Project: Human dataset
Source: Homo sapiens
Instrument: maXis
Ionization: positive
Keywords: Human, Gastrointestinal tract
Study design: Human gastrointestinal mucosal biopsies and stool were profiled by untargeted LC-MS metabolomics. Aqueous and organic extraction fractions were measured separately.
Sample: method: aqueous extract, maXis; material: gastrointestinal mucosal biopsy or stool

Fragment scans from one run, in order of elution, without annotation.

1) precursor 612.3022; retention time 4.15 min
101.070 <538>
110.071 <3015>
120.080 <2013>
129.101 <694>
130.086 <551>
136.075 <1875>
147.112 <753>
166.060 <1459>
192.101 <663>
193.098 <473>
207.122 <1140>
235.118 <2534>
237.122 <10000>
238.126 <1251>
246.180 <765>
257.138 <589>
265.117 <2448>
285.134 <722>
382.185 <603>
400.160 <593>
497.212 <521>
589.327 <814>

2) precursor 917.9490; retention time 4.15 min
120.080 <2761>
147.112 <1538>
207.122 <2238>
235.119 <4929>
237.123 <9448>
238.126 <1514>
246.180 <1848>
265.118 <7808>
382.185 <1554>
412.184 <1389>
445.271 <1334>
497.215 <1383>
540.741 <1289>
589.328 <1478>
663.329 <2028>
711.860 <5005>
712.358 <4255>
712.859 <1888>
713.354 <1638>
785.397 <1578>
785.896 <1973>
917.949 <10000>

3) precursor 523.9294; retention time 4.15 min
110.072 <4033>
120.079 <10000>
123.058 <2759>
127.087 <2900>
129.102 <2642>
136.075 <5400>
147.110 <3987>
157.097 <3325>
159.091 <4033>
166.058 <3396>
171.078 <2642>
173.090 <2900>
175.114 <2878>
183.147 <2830>
186.121 <7993>
201.122 <3350>
214.116 <3372>
225.098 <3208>
235.112 <2783>
301.189 <2737>
342.198 <2666>
370.162 <4292>

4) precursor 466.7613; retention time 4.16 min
110.072 <5347>
120.081 <5688>
129.102 <3245>
131.080 <6958>
132.082 <2163>
136.075 <7134>
143.116 <2273>
147.113 <3337>
159.092 <10000>
160.096 <2319>
173.092 <2585>
183.112 <2319>
187.107 <2209>
192.103 <2961>
204.135 <6396>
213.088 <1959>
229.124 <2241>
237.119 <2383>
272.163 <3699>
373.184 <3667>
390.213 <4468>
391.212 <2617>

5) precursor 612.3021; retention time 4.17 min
101.069 <1019>
110.071 <5234>
120.081 <3083>
129.102 <1161>
130.086 <1000>
136.076 <3054>
147.112 <1748>
162.103 <700>
166.060 <1582>
174.091 <962>
192.102 <1331>
193.096 <842>
207.122 <943>
235.118 <2976>
237.122 <10000>
238.126 <1249>
246.179 <1676>
257.139 <1058>
265.117 <3486>
400.160 <765>
540.747 <706>
589.326 <789>

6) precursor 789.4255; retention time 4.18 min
110.071 <588>
120.080 <611>
129.102 <824>
157.130 <654>
158.092 <665>
173.128 <797>
175.117 <1137>
176.125 <638>
185.094 <464>
187.111 <545>
197.126 <472>
201.121 <657>
226.117 <472>
229.125 <573>
287.140 <870>
356.164 <932>
357.170 <607>
374.173 <1107>
375.170 <646>
455.230 <1377>
476.267 <542>
789.428 <10000>

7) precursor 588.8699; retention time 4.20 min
126.055 <1810>
129.102 <3303>
130.085 <3213>
147.112 <3150>
169.133 <10000>
183.149 <1911>
185.092 <2225>
197.128 <6261>
198.131 <1556>
211.144 <3362>
228.134 <2018>
260.196 <2945>
294.180 <2446>
298.173 <1772>
325.184 <6189>
422.238 <3603>
470.334 <4828>
521.306 <2280>
539.336 <6934>
539.837 <3853>
540.336 <2057>
557.361 <2095>

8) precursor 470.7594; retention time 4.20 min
103.054 <482>
120.080 <10000>
121.084 <809>
129.101 <1176>
130.085 <853>
147.113 <1221>
171.112 <1764>
181.097 <1270>
199.107 <898>
207.112 <1130>
230.148 <797>
233.164 <2876>
235.106 <464>
248.160 <2217>
249.163 <570>
261.159 <505>
282.144 <1198>
300.154 <526>
349.207 <905>
359.191 <558>
446.259 <3616>
447.264 <493>

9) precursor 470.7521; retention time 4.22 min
103.051 <533>
120.079 <10000>
121.082 <1187>
129.100 <2087>
130.085 <1029>
147.110 <1294>
171.111 <1241>
173.127 <956>
181.093 <1183>
199.106 <1353>
207.107 <1880>
230.145 <603>
233.160 <2279>
234.161 <536>
248.156 <1449>
261.154 <627>
282.139 <638>
349.200 <822>
359.186 <533>
428.240 <510>
446.252 <2405>
447.258 <706>

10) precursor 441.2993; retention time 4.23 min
110.070 <580>
120.079 <484>
126.052 <408>
129.101 <872>
139.081 <424>
169.131 <4282>
170.134 <532>
183.146 <10000>
184.148 <976>
185.160 <643>
197.125 <3362>
198.129 <598>
201.120 <419>
211.140 <5776>
212.142 <744>
229.148 <646>
241.154 <403>
245.181 <3545>
310.206 <1132>
342.233 <4072>
343.237 <618>
441.298 <1104>

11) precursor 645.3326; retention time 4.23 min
110.070 <5513>
120.078 <7700>
121.081 <2930>
129.100 <8408>
136.072 <4983>
155.078 <4041>
169.132 <5728>
171.072 <3906>
173.127 <5347>
175.116 <3757>
183.145 <2947>
197.124 <4934>
201.118 <4006>
217.130 <10000>
237.124 <4653>
242.108 <6821>
245.123 <4487>
316.158 <3560>
361.180 <4802>
362.185 <3494>
442.198 <3047>
460.210 <7949>

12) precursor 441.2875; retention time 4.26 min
110.067 <1855>
129.097 <950>
130.082 <1218>
143.075 <2563>
169.126 <4937>
173.121 <1033>
183.106 <1008>
183.141 <10000>
184.148 <1486>
185.081 <899>
197.120 <4343>
199.098 <1110>
201.114 <2290>
211.134 <6152>
213.077 <1390>
226.145 <1359>
229.103 <1071>
229.145 <1071>
245.175 <3489>
310.198 <950>
330.115 <976>
342.223 <4146>

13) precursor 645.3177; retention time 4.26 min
110.068 <4241>
115.079 <3333>
120.074 <6196>
127.082 <3333>
129.098 <5664>
136.069 <6089>
155.075 <5039>
169.127 <5791>
187.098 <5024>
197.119 <5791>
213.077 <3176>
217.124 <10000>
237.123 <3286>
242.104 <7012>
245.116 <5791>
262.140 <3411>
268.153 <3396>
316.154 <3914>
361.174 <5415>
387.187 <3850>
389.169 <3865>
460.198 <4883>

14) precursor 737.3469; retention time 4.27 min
101.065 <4668>
110.066 <7480>
120.078 <3594>
129.095 <10000>
157.089 <6108>
159.082 <6909>
169.091 <3889>
171.104 <3638>
173.120 <3479>
187.100 <3569>
197.123 <3433>
207.103 <4004>
226.144 <3181>
268.079 <3340>
281.157 <3135>
288.074 <3066>
301.099 <3364>
323.196 <3203>
442.194 <3271>
494.276 <3181>
503.245 <3799>
675.314 <3135>

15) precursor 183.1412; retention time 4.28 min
97.965 <639>
98.980 <10000>
99.100 <769>
100.990 <604>
113.957 <1656>
115.958 <804>
117.975 <769>
124.992 <556>
125.062 <722>
126.088 <639>
127.011 <556>
127.092 <556>
134.004 <615>
137.959 <651>
139.078 <710>
143.986 <757>
155.040 <580>
156.131 <1573>
157.136 <698>
158.040 <556>
168.116 <651>
170.908 <710>

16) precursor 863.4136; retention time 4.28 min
141.095 <1011>
173.084 <1418>
173.121 <10000>
174.121 <1835>
183.141 <2377>
186.078 <1099>
199.098 <1143>
201.114 <7856>
211.134 <3577>
240.122 <1079>
243.100 <2498>
258.095 <1389>
272.148 <5620>
276.105 <1621>
325.172 <3513>
342.159 <1965>
373.190 <1844>
453.225 <2615>
552.284 <1874>
635.331 <1791>
636.339 <1525>
781.359 <1157>

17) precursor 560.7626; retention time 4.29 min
110.066 <2355>
120.076 <10000>
129.097 <4419>
130.082 <2130>
132.098 <3743>
136.069 <2448>
147.105 <2051>
156.131 <3293>
157.090 <2076>
173.084 <3215>
183.142 <2368>
185.082 <2751>
187.102 <2686>
199.101 <2169>
201.114 <2500>
203.129 <4895>
215.095 <2988>
229.109 <2209>
268.126 <4829>
277.108 <1984>
285.147 <2076>
513.256 <4404>

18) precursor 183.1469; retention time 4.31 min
95.038 <839>
96.933 <1158>
97.968 <3049>
98.982 <10000>
100.074 <1006>
100.933 <1158>
102.088 <930>
111.093 <854>
113.961 <900>
117.977 <915>
118.939 <915>
123.967 <839>
125.069 <884>
126.967 <975>
128.061 <839>
128.101 <975>
135.074 <884>
135.092 <884>
146.010 <960>
156.137 <1448>
156.158 <839>
183.145 <1433>

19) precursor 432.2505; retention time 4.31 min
104.051 <1492>
110.070 <1733>
120.079 <4026>
124.109 <1409>
129.100 <10000>
136.073 <2417>
147.113 <1575>
159.081 <1191>
169.131 <7407>
181.132 <1150>
183.144 <1000>
210.155 <1283>
217.133 <3291>
222.093 <1650>
229.151 <6743>
245.127 <1733>
256.160 <2476>
267.111 <2284>
269.114 <2117>
292.160 <3425>
373.211 <1025>
391.225 <2607>

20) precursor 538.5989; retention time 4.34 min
101.073 <1969>
103.057 <2607>
110.072 <6665>
120.080 <10000>
127.089 <1952>
129.102 <9360>
136.074 <2625>
156.138 <3298>
157.131 <1952>
169.095 <3091>
169.130 <3611>
183.113 <2194>
183.149 <2747>
201.126 <4956>
203.072 <2280>
207.116 <2556>
213.086 <2988>
226.154 <2505>
233.146 <1935>
240.131 <1935>
272.180 <2332>
369.184 <1935>

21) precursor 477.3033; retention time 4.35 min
110.071 <977>
127.086 <2281>
129.103 <1237>
130.086 <1473>
136.074 <943>
147.110 <1920>
155.082 <6138>
199.180 <8623>
201.121 <1056>
213.088 <983>
215.139 <1039>
218.149 <2620>
227.174 <5088>
256.128 <1604>
284.123 <10000>
285.127 <1440>
300.154 <1005>
307.677 <1011>
331.231 <1654>
369.210 <1473>
397.205 <4348>
468.240 <1191>

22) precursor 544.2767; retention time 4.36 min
110.071 <2754>
120.081 <8232>
129.103 <4546>
130.086 <3733>
147.113 <2007>
155.082 <2197>
175.084 <2405>
181.097 <2174>
199.106 <2030>
201.123 <3655>
203.118 <6680>
204.117 <2134>
207.112 <2905>
248.158 <6226>
267.116 <10000>
282.143 <2771>
295.108 <3289>
316.201 <2476>
349.207 <2859>
408.194 <2532>
446.260 <8296>
447.260 <2581>

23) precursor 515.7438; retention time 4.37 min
110.070 <5259>
115.088 <1906>
120.082 <2725>
129.101 <10000>
136.073 <1748>
142.121 <1732>
143.120 <1780>
147.110 <1732>
157.099 <3054>
159.090 <2661>
169.097 <2095>
170.101 <1826>
171.112 <2566>
183.152 <1669>
187.144 <1874>
201.123 <3779>
211.147 <1700>
226.118 <1969>
227.097 <2031>
269.154 <2944>
302.138 <2252>
440.174 <2095>

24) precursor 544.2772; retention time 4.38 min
120.080 <6523>
129.102 <10000>
130.085 <4609>
136.075 <2986>
158.096 <3594>
159.081 <3044>
171.111 <3740>
175.084 <2783>
175.121 <3579>
183.112 <2566>
185.092 <2610>
201.123 <4290>
203.117 <6855>
207.110 <4333>
230.148 <2551>
248.158 <5000>
267.114 <6636>
268.121 <3376>
282.143 <3550>
330.176 <3159>
428.250 <2842>
446.261 <4521>

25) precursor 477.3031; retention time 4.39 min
110.072 <2310>
120.081 <5752>
129.101 <4619>
130.085 <2729>
136.076 <3716>
147.111 <3860>
155.081 <10000>
156.081 <2488>
175.117 <2246>
197.128 <2634>
199.180 <8467>
213.086 <2003>
217.128 <2100>
218.151 <3247>
221.125 <3650>
227.175 <5459>
256.132 <3604>
284.121 <9126>
285.131 <2052>
369.209 <2084>
397.204 <5249>
440.254 <2649>

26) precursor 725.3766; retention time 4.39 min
115.088 <4932>
120.079 <4192>
126.056 <4492>
129.101 <5645>
136.075 <5396>
143.115 <3972>
155.079 <4275>
159.090 <7837>
167.115 <4302>
175.118 <5151>
183.113 <4028>
183.148 <6768>
185.159 <3892>
200.138 <9341>
201.122 <5508>
211.141 <5562>
228.133 <7070>
257.122 <4631>
325.188 <10000>
579.287 <4685>
579.624 <4465>
581.281 <5479>

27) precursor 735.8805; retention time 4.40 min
110.073 <3469>
120.079 <3584>
127.086 <3584>
129.065 <3491>
129.101 <6304>
136.075 <8481>
145.060 <3264>
159.077 <3130>
185.128 <6714>
185.164 <4670>
189.088 <3152>
213.160 <6621>
215.098 <3083>
247.074 <3765>
257.124 <3423>
260.087 <10000>
303.119 <3423>
328.183 <4739>
346.139 <4988>
374.171 <3743>
384.149 <3491>
402.162 <6372>

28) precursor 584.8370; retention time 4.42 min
110.071 <4666>
120.079 <8828>
129.101 <10000>
136.076 <6694>
137.079 <3413>
147.112 <3948>
155.082 <4773>
166.097 <4692>
175.115 <3999>
183.149 <4666>
185.092 <6240>
185.164 <5415>
187.105 <3574>
213.085 <7549>
215.098 <3625>
215.136 <5386>
226.149 <5864>
227.114 <3625>
228.137 <8481>
256.150 <3359>
427.249 <3413>
541.305 <3652>

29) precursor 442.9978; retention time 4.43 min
104.051 <1122>
127.085 <1250>
129.099 <4832>
130.083 <1720>
141.098 <1857>
143.079 <4377>
147.110 <1960>
155.078 <2145>
156.097 <1191>
173.123 <1241>
183.109 <2151>
185.088 <2421>
191.080 <2456>
201.119 <10000>
213.082 <6816>
226.151 <3013>
228.129 <1161>
229.114 <2085>
265.161 <1046>
283.169 <1304>
344.130 <1173>
382.239 <1559>

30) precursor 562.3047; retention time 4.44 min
110.068 <2175>
120.079 <10000>
129.099 <2615>
136.072 <1399>
141.063 <1328>
143.115 <1070>
158.089 <1343>
165.098 <3679>
173.125 <2070>
181.097 <1294>
183.145 <1217>
185.159 <1140>
186.085 <3245>
213.085 <2021>
226.115 <1287>
226.150 <1091>
227.172 <1161>
244.160 <1077>
259.102 <1189>
276.126 <1245>
299.164 <1986>
321.148 <1497>
